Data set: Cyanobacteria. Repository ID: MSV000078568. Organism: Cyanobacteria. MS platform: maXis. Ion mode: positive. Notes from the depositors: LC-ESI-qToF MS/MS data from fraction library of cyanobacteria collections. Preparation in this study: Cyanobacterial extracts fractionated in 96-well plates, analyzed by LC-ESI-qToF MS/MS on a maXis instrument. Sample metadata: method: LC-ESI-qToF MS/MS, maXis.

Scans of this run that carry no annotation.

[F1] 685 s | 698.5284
Dominant (> 70 %): m/z 226.953 / 566.887
Major (30–70 %): m/z 430.911
Minor (10–30 %): m/z 90.979 / 158.968 / 243.176 / 295.864 / 311.296 / 329.317 / 362.927 / 374.272 / 634.400 / 634.878 / 648.496 / 692.825 / 696.521 / 696.647
Trace (≤ 10 %): m/z 146.118

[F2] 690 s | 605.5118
Dominant (> 70 %): m/z 603.410
Major (30–70 %): m/z 164.925 / 200.948 / 284.295 / 410.379 / 473.118 / 508.550 / 603.481
Minor (10–30 %): m/z 274.185 / 276.115 / 301.217 / 385.905 / 465.317 / 469.934 / 493.554 / 576.624 / 588.462 / 602.555

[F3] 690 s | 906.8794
Dominant (> 70 %): m/z 226.953
Major (30–70 %): m/z 362.930 / 634.879
Minor (10–30 %): m/z 132.966 / 158.965 / 294.937 / 369.189 / 430.915 / 431.900 / 498.903 / 502.921 / 702.869 / 709.426 / 715.539 / 770.852 / 772.886 / 838.848 / 904.568

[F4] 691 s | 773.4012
Dominant (> 70 %): m/z 226.952 / 430.912 / 473.074
Major (30–70 %): m/z 158.965 / 417.011 / 498.898
Minor (10–30 %): m/z 147.116 / 284.911 / 345.162 / 360.951 / 362.926 / 418.009 / 474.079 / 514.375 / 522.592 / 566.884 / 634.865 / 737.609

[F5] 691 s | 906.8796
Dominant (> 70 %): m/z 226.952
Major (30–70 %): m/z 362.923 / 430.911 / 634.874
Minor (10–30 %): m/z 126.022 / 158.966 / 227.958 / 228.958 / 294.940 / 522.593 / 566.892 / 635.880 / 637.424 / 702.849 / 770.844 / 838.806 / 838.870 / 904.665

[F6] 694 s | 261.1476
Dominant (> 70 %): m/z 176.794 / 186.085 / 188.984 / 191.908 / 238.839 / 259.175
Major (30–70 %): m/z 259.120 / 259.277

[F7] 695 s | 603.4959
Dominant (> 70 %): m/z 226.956
Major (30–70 %): m/z 265.958 / 270.324 / 291.206 / 362.932 / 371.180 / 430.915 / 520.575 / 600.060 / 600.644 / 601.475
Minor (10–30 %): m/z 315.277 / 489.465 / 502.431 / 524.340 / 539.280 / 570.825 / 588.661

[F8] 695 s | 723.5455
Dominant (> 70 %): m/z 495.295 / 685.436
Major (30–70 %): m/z 226.953 / 469.279 / 496.301 / 686.441
Minor (10–30 %): m/z 158.970 / 163.065 / 230.930 / 422.933 / 465.228 / 687.452 / 719.508 / 719.812 / 720.808 / 721.481 / 721.614 / 721.733

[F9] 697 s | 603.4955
Dominant (> 70 %): m/z 226.951 / 291.194 / 430.924
Major (30–70 %): m/z 108.955 / 158.962 / 210.927 / 284.211 / 286.810 / 293.225 / 339.344 / 347.221 / 362.918 / 432.918 / 466.408 / 532.440 / 600.864 / 601.448 / 601.558

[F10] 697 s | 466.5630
Dominant (> 70 %): m/z 226.951
Major (30–70 %): m/z 159.080 / 242.243 / 242.286 / 243.288 / 266.143 / 270.285 / 294.931 / 299.255 / 368.750 / 374.292 / 380.856 / 403.068 / 463.309 / 463.778 / 464.361 / 464.451 / 464.515

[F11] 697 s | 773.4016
Dominant (> 70 %): m/z 226.953
Major (30–70 %): m/z 158.965 / 430.914 / 473.076 / 498.902 / 566.893
Minor (10–30 %): m/z 227.958 / 360.949 / 432.908 / 568.888 / 634.876 / 709.373
Trace (≤ 10 %): m/z 336.225 / 357.143 / 417.010 / 519.381 / 550.110 / 636.875

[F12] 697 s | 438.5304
Dominant (> 70 %): m/z 371.164
Major (30–70 %): m/z 105.073 / 214.252 / 325.196 / 366.175 / 394.402 / 395.454
Minor (10–30 %): m/z 215.255 / 270.314 / 301.217 / 322.854 / 355.858 / 372.220 / 406.246 / 433.866 / 435.371 / 436.369 / 436.427

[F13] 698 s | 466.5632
Dominant (> 70 %): m/z 158.967 / 464.513
Major (30–70 %): m/z 128.956 / 214.257 / 226.254 / 226.955 / 242.249 / 263.126 / 265.961 / 288.041 / 293.176 / 331.259 / 390.220 / 429.133 / 463.272 / 463.345 / 463.447 / 463.771

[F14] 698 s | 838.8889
Dominant (> 70 %): m/z 226.953
Major (30–70 %): m/z 566.890
Minor (10–30 %): m/z 158.967 / 362.923 / 430.916 / 702.865
Trace (≤ 10 %): m/z 90.981 / 243.938 / 277.184 / 294.940 / 332.299 / 439.145 / 498.900 / 572.250 / 634.885 / 702.468 / 704.402 / 770.842

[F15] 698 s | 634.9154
Dominant (> 70 %): m/z 226.953
Major (30–70 %): m/z 362.927 / 430.915
Minor (10–30 %): m/z 158.966 / 294.942 / 498.902 / 566.893 / 633.415
Trace (≤ 10 %): m/z 159.972 / 226.997 / 297.323 / 307.196 / 363.938 / 483.547 / 553.393 / 569.315 / 596.909 / 598.363

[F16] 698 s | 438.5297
Dominant (> 70 %): m/z 371.174 / 372.166
Major (30–70 %): m/z 214.220 / 214.251 / 228.234 / 243.253 / 283.323 / 299.306 / 362.926 / 372.115 / 394.414 / 416.398 / 435.379 / 436.302

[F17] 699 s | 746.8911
Dominant (> 70 %): m/z 709.380
Minor (10–30 %): m/z 710.383 / 711.380
Trace (≤ 10 %): m/z 693.348

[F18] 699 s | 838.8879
Dominant (> 70 %): m/z 226.953
Major (30–70 %): m/z 566.890 / 702.866
Minor (10–30 %): m/z 158.967 / 294.942 / 362.929 / 430.916 / 498.898 / 634.876 / 635.881 / 770.876
Trace (≤ 10 %): m/z 295.959 / 422.896 / 431.925 / 567.888 / 703.875 / 757.049 / 798.334

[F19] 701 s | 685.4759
Dominant (> 70 %): m/z 226.952
Major (30–70 %): m/z 162.124 / 200.955 / 243.180 / 250.214 / 267.014 / 281.061 / 287.310 / 383.132 / 420.726 / 471.265 / 500.342 / 598.404 / 618.414 / 654.455 / 681.410 / 683.343 / 683.427

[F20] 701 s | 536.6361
Dominant (> 70 %): m/z 226.951 / 270.318 / 284.297 / 493.563 / 534.557
Major (30–70 %): m/z 111.115 / 129.984 / 256.265 / 265.964 / 268.298 / 284.325 / 286.201 / 292.228 / 306.061 / 325.872 / 467.351 / 493.334 / 495.536

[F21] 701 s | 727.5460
Dominant (> 70 %): m/z 685.436 / 686.439
Minor (10–30 %): m/z 226.950 / 278.209 / 302.230 / 319.250 / 320.876 / 420.890 / 687.443 / 698.479
Trace (≤ 10 %): m/z 119.085 / 133.093 / 197.073 / 466.521 / 521.283 / 657.400 / 662.625 / 720.483

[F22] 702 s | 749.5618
Dominant (> 70 %): m/z 709.380
Major (30–70 %): m/z 710.383 / 711.379
Minor (10–30 %): m/z 495.290 / 712.380
Trace (≤ 10 %): m/z 693.348 / 746.846

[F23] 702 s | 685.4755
Dominant (> 70 %): m/z 226.952 / 683.431
Major (30–70 %): m/z 135.117 / 185.138 / 239.109 / 271.014 / 294.951 / 306.206 / 343.129 / 401.331 / 419.302 / 448.939 / 483.150 / 504.863 / 522.604 / 545.497 / 650.925 / 683.540

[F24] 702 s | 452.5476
Dominant (> 70 %): m/z 189.983 / 320.872 / 370.829 / 385.179 / 416.272 / 425.337
Major (30–70 %): m/z 53.917 / 205.056 / 242.287 / 247.063 / 252.861 / 258.895 / 389.171 / 394.216 / 394.437 / 450.230 / 450.297 / 450.745

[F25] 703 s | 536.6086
Dominant (> 70 %): m/z 536.611
Major (30–70 %): m/z 284.300
Minor (10–30 %): m/z 284.342 / 363.791 / 414.435 / 492.552 / 494.526 / 534.550
Trace (≤ 10 %): m/z 196.988 / 205.104 / 251.048 / 259.812 / 270.294 / 270.319 / 314.196 / 325.795 / 336.933 / 379.734

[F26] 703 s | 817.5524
Dominant (> 70 %): m/z 749.515
Major (30–70 %): m/z 750.516
Minor (10–30 %): m/z 226.952 / 495.292 / 496.295 / 749.597 / 815.082
Trace (≤ 10 %): m/z 158.965 / 203.063 / 237.217 / 259.083 / 294.938 / 306.892 / 535.289 / 536.293 / 750.617 / 751.527 / 771.504

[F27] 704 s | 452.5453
Dominant (> 70 %): m/z 254.286 / 256.299 / 259.020 / 364.402 / 393.722 / 437.516
Major (30–70 %): m/z 151.883 / 173.054 / 190.986 / 230.240 / 242.292 / 245.090 / 320.861 / 352.806 / 449.318 / 449.358 / 449.440 / 450.365

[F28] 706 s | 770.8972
Dominant (> 70 %): m/z 226.954
Major (30–70 %): m/z 158.965 / 362.923 / 430.915 / 498.902 / 566.889
Minor (10–30 %): m/z 473.069 / 634.876 / 767.523
Trace (≤ 10 %): m/z 156.989 / 228.951 / 230.929 / 236.135 / 363.936 / 431.916 / 499.905 / 567.888 / 671.430

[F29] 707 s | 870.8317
Dominant (> 70 %): m/z 226.952
Major (30–70 %): m/z 362.932 / 566.888
Minor (10–30 %): m/z 188.891 / 228.156 / 261.106 / 267.091 / 294.949 / 430.915 / 498.903 / 566.946 / 634.878 / 637.432 / 667.369 / 702.861 / 830.288 / 830.567 / 868.518

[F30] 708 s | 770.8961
Dominant (> 70 %): m/z 226.952
Major (30–70 %): m/z 362.928 / 430.914 / 498.901
Minor (10–30 %): m/z 158.966 / 566.892 / 567.891 / 634.875
Trace (≤ 10 %): m/z 162.025 / 235.129 / 417.012 / 431.907 / 473.083 / 499.904 / 635.880 / 702.862 / 704.626 / 768.036

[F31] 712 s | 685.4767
Dominant (> 70 %): m/z 226.951 / 683.439
Major (30–70 %): m/z 132.135 / 158.964 / 172.150 / 207.034 / 292.179 / 388.279 / 410.860 / 416.753 / 475.465 / 570.850 / 624.774 / 654.238 / 682.396 / 682.453 / 683.650 / 683.698

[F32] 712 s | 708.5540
Dominant (> 70 %): m/z 495.270
Major (30–70 %): m/z 551.335 / 663.458
Minor (10–30 %): m/z 226.950 / 439.205 / 440.210 / 496.270 / 497.277 / 552.335 / 608.406 / 664.462 / 705.477
Trace (≤ 10 %): m/z 362.926 / 363.172 / 607.396 / 637.413 / 665.467 / 706.509

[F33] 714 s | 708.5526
Dominant (> 70 %): m/z 495.267 / 663.454
Major (30–70 %): m/z 439.207 / 496.270 / 551.329 / 664.462
Minor (10–30 %): m/z 552.334 / 607.391 / 608.401 / 665.457
Trace (≤ 10 %): m/z 226.951 / 383.141 / 440.206 / 441.206 / 497.272 / 553.334 / 639.414 / 706.465

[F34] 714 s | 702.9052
Dominant (> 70 %): m/z 226.953 / 430.915
Major (30–70 %): m/z 158.967 / 362.928 / 663.453
Minor (10–30 %): m/z 227.958 / 439.205 / 495.269 / 498.904 / 551.336 / 566.893 / 607.404
Trace (≤ 10 %): m/z 95.051 / 159.973 / 294.938 / 431.908 / 698.989 / 700.520

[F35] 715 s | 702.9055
Dominant (> 70 %): m/z 226.953
Major (30–70 %): m/z 158.966 / 362.929 / 430.918 / 495.268 / 663.455
Minor (10–30 %): m/z 228.990 / 430.975 / 498.904 / 551.329 / 566.894 / 607.401 / 698.983
Trace (≤ 10 %): m/z 227.959 / 383.144 / 431.918 / 636.417 / 699.476

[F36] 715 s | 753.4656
Dominant (> 70 %): m/z 685.436 / 709.380
Major (30–70 %): m/z 686.439 / 711.381
Minor (10–30 %): m/z 226.951 / 687.448 / 693.344 / 710.385 / 712.384
Trace (≤ 10 %): m/z 158.963 / 200.960 / 421.224 / 430.915 / 447.904 / 695.364 / 713.389 / 749.516 / 750.525

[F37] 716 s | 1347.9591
Dominant (> 70 %): m/z 685.438
Major (30–70 %): m/z 686.437
Minor (10–30 %): m/z 226.953
Trace (≤ 10 %): m/z 362.925 / 418.997 / 566.898 / 662.998 / 683.504 / 687.447 / 692.852 / 726.475

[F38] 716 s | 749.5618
Dominant (> 70 %): m/z 685.437 / 709.380 / 710.383
Major (30–70 %): m/z 686.438 / 711.380
Minor (10–30 %): m/z 158.967 / 226.954 / 495.298 / 496.300 / 712.377 / 746.838 / 747.853
Trace (≤ 10 %): m/z 342.000 / 473.310 / 493.295 / 495.569 / 663.451 / 684.108

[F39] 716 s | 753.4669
Dominant (> 70 %): m/z 685.437
Major (30–70 %): m/z 686.440 / 709.379 / 710.382 / 711.382
Minor (10–30 %): m/z 226.951 / 687.441 / 712.388
Trace (≤ 10 %): m/z 447.904 / 495.290 / 685.324 / 688.486 / 713.397 / 749.517 / 749.585 / 750.524 / 750.859 / 751.525

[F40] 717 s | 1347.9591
Dominant (> 70 %): m/z 685.437
Major (30–70 %): m/z 686.439
Minor (10–30 %): m/z 687.440
Trace (≤ 10 %): m/z 226.953 / 430.914 / 663.444 / 688.441

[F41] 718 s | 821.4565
Dominant (> 70 %): m/z 685.437 / 686.438
Major (30–70 %): m/z 687.437
Minor (10–30 %): m/z 146.123 / 156.118 / 158.968 / 161.108 / 162.111 / 226.952 / 430.916 / 684.113 / 786.566 / 819.530
Trace (≤ 10 %): m/z 160.139 / 200.958 / 265.955 / 364.935 / 818.509

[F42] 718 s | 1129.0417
Dominant (> 70 %): m/z 466.536
Major (30–70 %): m/z 467.538
Minor (10–30 %): m/z 430.915
Trace (≤ 10 %): m/z 226.955 / 315.963 / 460.135 / 469.252 / 469.361 / 498.907 / 568.858 / 645.617 / 675.382 / 685.426 / 686.432 / 687.500 / 702.874 / 796.463 / 990.793

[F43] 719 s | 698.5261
Dominant (> 70 %): m/z 226.954
Major (30–70 %): m/z 430.912 / 566.893
Minor (10–30 %): m/z 158.965 / 271.897 / 311.298 / 362.926 / 363.341 / 366.202 / 400.225 / 430.999 / 448.970 / 496.273 / 498.896 / 522.624 / 529.831 / 620.398 / 634.872

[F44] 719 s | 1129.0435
Dominant (> 70 %): m/z 466.535
Major (30–70 %): m/z 467.538
Minor (10–30 %): m/z 226.954 / 468.541
Trace (≤ 10 %): m/z 362.930 / 397.145 / 430.925 / 465.227 / 466.211 / 469.275 / 472.245 / 498.904 / 561.389 / 593.454 / 686.426 / 711.144 / 974.811 / 1009.797

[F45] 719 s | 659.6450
Dominant (> 70 %): m/z 439.204 / 495.267 / 607.390
Major (30–70 %): m/z 74.039 / 181.076 / 226.954 / 309.131 / 327.094 / 363.174 / 385.183 / 456.838 / 496.268 / 522.592 / 551.325 / 588.506 / 599.479 / 608.417 / 657.356

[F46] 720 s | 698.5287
Dominant (> 70 %): m/z 226.953
Major (30–70 %): m/z 362.924 / 430.915 / 566.887
Minor (10–30 %): m/z 158.965 / 498.902 / 634.876 / 669.487 / 695.494
Trace (≤ 10 %): m/z 126.125 / 270.147 / 311.301 / 357.145 / 497.119 / 562.408 / 695.252 / 696.641 / 696.738

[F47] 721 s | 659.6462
Dominant (> 70 %): m/z 495.266 / 607.396
Major (30–70 %): m/z 158.968 / 298.124 / 439.202 / 551.323 / 590.511 / 656.498 / 657.368 / 657.547 / 657.788
Minor (10–30 %): m/z 349.272 / 408.214 / 409.207 / 456.833 / 628.391 / 628.967 / 650.034

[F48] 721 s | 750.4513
Dominant (> 70 %): m/z 709.381 / 711.382
Major (30–70 %): m/z 685.436 / 710.383
Minor (10–30 %): m/z 106.962 / 226.954 / 495.292 / 653.321 / 686.437 / 693.350 / 712.384 / 713.390 / 746.852 / 747.844
Trace (≤ 10 %): m/z 204.971 / 395.229 / 687.015 / 748.846

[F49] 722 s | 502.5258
Dominant (> 70 %): m/z 226.953
Major (30–70 %): m/z 184.889 / 320.862 / 499.350 / 500.518
Minor (10–30 %): m/z 158.963 / 184.923 / 227.954 / 265.956 / 305.877 / 362.930 / 364.933 / 365.157 / 385.180 / 417.839 / 438.235 / 439.277 / 499.507

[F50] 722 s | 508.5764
Dominant (> 70 %): m/z 256.270
Major (30–70 %): m/z 284.298 / 285.297 / 326.897 / 371.164 / 506.528
Minor (10–30 %): m/z 173.084 / 250.089 / 257.272 / 270.004 / 298.177 / 318.792 / 319.187 / 371.001 / 378.110 / 440.151 / 440.859 / 441.318

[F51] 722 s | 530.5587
Dominant (> 70 %): m/z 226.954
Major (30–70 %): m/z 158.964 / 362.925 / 482.527 / 528.555
Minor (10–30 %): m/z 159.048 / 159.972 / 254.771 / 291.093 / 329.250 / 363.941 / 372.271 / 373.070 / 430.923 / 445.277 / 469.065 / 471.400 / 491.393

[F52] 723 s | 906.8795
Dominant (> 70 %): m/z 226.954
Minor (10–30 %): m/z 158.964 / 362.928 / 430.920 / 566.895 / 634.884 / 702.866 / 770.856
Trace (≤ 10 %): m/z 200.961 / 244.174 / 250.161 / 363.930 / 379.927 / 421.242 / 567.891 / 607.174 / 904.698 / 906.873

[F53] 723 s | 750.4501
Dominant (> 70 %): m/z 709.386 / 710.382
Major (30–70 %): m/z 685.446 / 711.386 / 746.850
Minor (10–30 %): m/z 226.952 / 447.908 / 466.534 / 676.294 / 686.445 / 693.354 / 695.348 / 712.389 / 747.851
Trace (≤ 10 %): m/z 298.923 / 362.933 / 523.604 / 687.606

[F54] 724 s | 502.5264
Dominant (> 70 %): m/z 226.953 / 500.522
Minor (10–30 %): m/z 159.970 / 197.980 / 227.956 / 228.958 / 253.876 / 265.962 / 400.353 / 431.920 / 437.249 / 456.830 / 477.419 / 499.324 / 499.381 / 499.542 / 500.335 / 500.476

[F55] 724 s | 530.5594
Dominant (> 70 %): m/z 226.954
Minor (10–30 %): m/z 158.963 / 193.077 / 243.938 / 272.803 / 297.339 / 334.135 / 394.901 / 421.208 / 427.253 / 461.049 / 467.235 / 485.298 / 495.844 / 517.565 / 527.320 / 528.404 / 528.552

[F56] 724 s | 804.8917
Dominant (> 70 %): m/z 146.120
Major (30–70 %): m/z 226.952
Minor (10–30 %): m/z 147.122 / 430.913 / 566.892 / 634.880 / 802.600
Trace (≤ 10 %): m/z 86.110 / 249.211 / 257.014 / 362.931 / 364.925 / 498.911 / 538.934 / 575.122 / 583.339 / 673.911 / 735.834

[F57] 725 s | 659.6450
Dominant (> 70 %): m/z 422.896 / 495.265 / 641.596 / 657.365 / 657.515
Major (30–70 %): m/z 132.992 / 250.888 / 292.265 / 292.959 / 298.922 / 368.823 / 439.213 / 464.739 / 507.314 / 524.865 / 657.111 / 657.407 / 658.090

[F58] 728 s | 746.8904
Dominant (> 70 %): m/z 709.379
Major (30–70 %): m/z 710.381
Minor (10–30 %): m/z 108.081 / 156.118 / 226.956 / 229.083 / 237.115 / 242.922 / 252.878 / 325.225 / 453.165 / 535.005 / 608.325 / 664.167 / 672.469 / 693.352 / 711.382 / 744.669

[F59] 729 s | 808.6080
Dominant (> 70 %): m/z 146.119
Major (30–70 %): m/z 226.954
Minor (10–30 %): m/z 674.596
Trace (≤ 10 %): m/z 47.956 / 217.107 / 227.953 / 265.965 / 298.234 / 403.963 / 430.915 / 468.215 / 498.905 / 540.894 / 555.409 / 566.905 / 579.122 / 651.318 / 805.705

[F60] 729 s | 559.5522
Dominant (> 70 %): m/z 226.951 / 309.324 / 352.904 / 397.241 / 556.352 / 556.546 / 557.362 / 557.444
Major (30–70 %): m/z 146.983 / 158.962 / 187.148 / 235.133 / 308.299 / 425.810 / 546.284 / 555.409 / 555.775 / 557.503

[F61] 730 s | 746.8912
Dominant (> 70 %): m/z 709.379
Minor (10–30 %): m/z 272.195 / 710.386 / 711.377
Trace (≤ 10 %): m/z 97.106 / 270.321 / 271.332 / 281.204 / 320.880 / 368.979 / 466.532 / 467.541 / 602.924 / 651.876 / 693.365 / 693.407 / 694.329 / 744.759

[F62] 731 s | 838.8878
Dominant (> 70 %): m/z 226.953
Major (30–70 %): m/z 566.893 / 634.874 / 702.865
Minor (10–30 %): m/z 294.941 / 362.928 / 430.914 / 498.900 / 567.898
Trace (≤ 10 %): m/z 86.043 / 158.961 / 159.978 / 331.227 / 431.910 / 705.609 / 707.018 / 757.104 / 770.849

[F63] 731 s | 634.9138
Dominant (> 70 %): m/z 226.954 / 310.314 / 362.927
Major (30–70 %): m/z 294.939 / 430.914 / 498.896
Minor (10–30 %): m/z 158.966 / 227.955 / 353.354 / 354.340 / 363.932 / 371.359 / 372.363 / 407.149 / 431.912 / 498.963 / 536.571 / 589.752

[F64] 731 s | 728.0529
Dominant (> 70 %): m/z 685.436
Major (30–70 %): m/z 686.438
Minor (10–30 %): m/z 687.447
Trace (≤ 10 %): m/z 226.955 / 387.134 / 659.602 / 660.602 / 688.453 / 726.457

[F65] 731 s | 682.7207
Dominant (> 70 %): m/z 310.312 / 637.622
Major (30–70 %): m/z 311.315 / 371.362 / 638.634
Minor (10–30 %): m/z 90.977 / 158.965 / 226.951 / 354.341 / 411.258 / 495.261 / 496.432 / 551.330 / 619.622 / 639.625 / 663.445 / 673.646 / 680.409

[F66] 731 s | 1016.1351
Dominant (> 70 %): m/z 508.546
Minor (10–30 %): m/z 193.937 / 226.951 / 385.199 / 430.908 / 480.998 / 506.527 / 508.592 / 509.540 / 537.582 / 665.470 / 666.625 / 746.444 / 787.822 / 897.279 / 915.761 / 991.776 / 1012.672

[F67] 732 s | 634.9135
Dominant (> 70 %): m/z 226.953 / 362.927
Major (30–70 %): m/z 158.965 / 310.312 / 353.354 / 430.916
Minor (10–30 %): m/z 294.939 / 311.306 / 354.352 / 363.933 / 371.360 / 482.538 / 498.906 / 619.616
Trace (≤ 10 %): m/z 372.366 / 537.576 / 566.898 / 631.426

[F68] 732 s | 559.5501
Dominant (> 70 %): m/z 296.296 / 557.538
Major (30–70 %): m/z 216.916 / 226.947 / 293.085 / 294.935 / 296.889 / 305.163 / 352.903 / 425.148 / 493.909 / 522.364 / 526.328 / 538.518 / 557.361 / 557.498 / 557.577 / 557.841

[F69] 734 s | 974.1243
Dominant (> 70 %): m/z 226.952 / 466.534
Major (30–70 %): m/z 467.538
Minor (10–30 %): m/z 158.966 / 227.955 / 362.931 / 430.916 / 634.879 / 702.861 / 838.838 / 970.797
Trace (≤ 10 %): m/z 294.943 / 468.547 / 566.886 / 659.601 / 703.863 / 770.851 / 839.493

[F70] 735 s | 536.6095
Dominant (> 70 %): m/z 284.299
Major (30–70 %): m/z 226.955 / 494.534 / 533.333 / 534.499 / 534.564
Minor (10–30 %): m/z 103.058 / 228.960 / 256.266 / 257.275 / 265.966 / 337.132 / 403.078 / 425.249 / 451.809 / 495.371 / 496.310 / 532.863

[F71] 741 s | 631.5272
Dominant (> 70 %): m/z 226.953
Major (30–70 %): m/z 158.965 / 362.931 / 430.914
Minor (10–30 %): m/z 231.202 / 294.941 / 424.891 / 498.906 / 530.536 / 531.530 / 628.430 / 628.767 / 629.475 / 629.593
Trace (≤ 10 %): m/z 124.089 / 226.276 / 467.548 / 566.907

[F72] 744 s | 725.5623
Dominant (> 70 %): m/z 685.437
Major (30–70 %): m/z 686.440
Minor (10–30 %): m/z 659.608
Trace (≤ 10 %): m/z 226.957 / 359.256 / 469.282 / 660.603 / 687.444 / 688.454

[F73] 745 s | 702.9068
Dominant (> 70 %): m/z 226.953 / 430.915
Major (30–70 %): m/z 362.928
Minor (10–30 %): m/z 158.965 / 294.937 / 430.962 / 431.918 / 498.898 / 566.893 / 699.480
Trace (≤ 10 %): m/z 216.946 / 320.221 / 364.947 / 452.543 / 466.530 / 494.549 / 500.899 / 700.586

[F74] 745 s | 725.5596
Dominant (> 70 %): m/z 685.436
Major (30–70 %): m/z 686.439
Trace (≤ 10 %): m/z 90.977 / 226.956 / 353.153 / 434.911 / 469.282 / 570.430 / 659.603 / 687.445 / 722.466
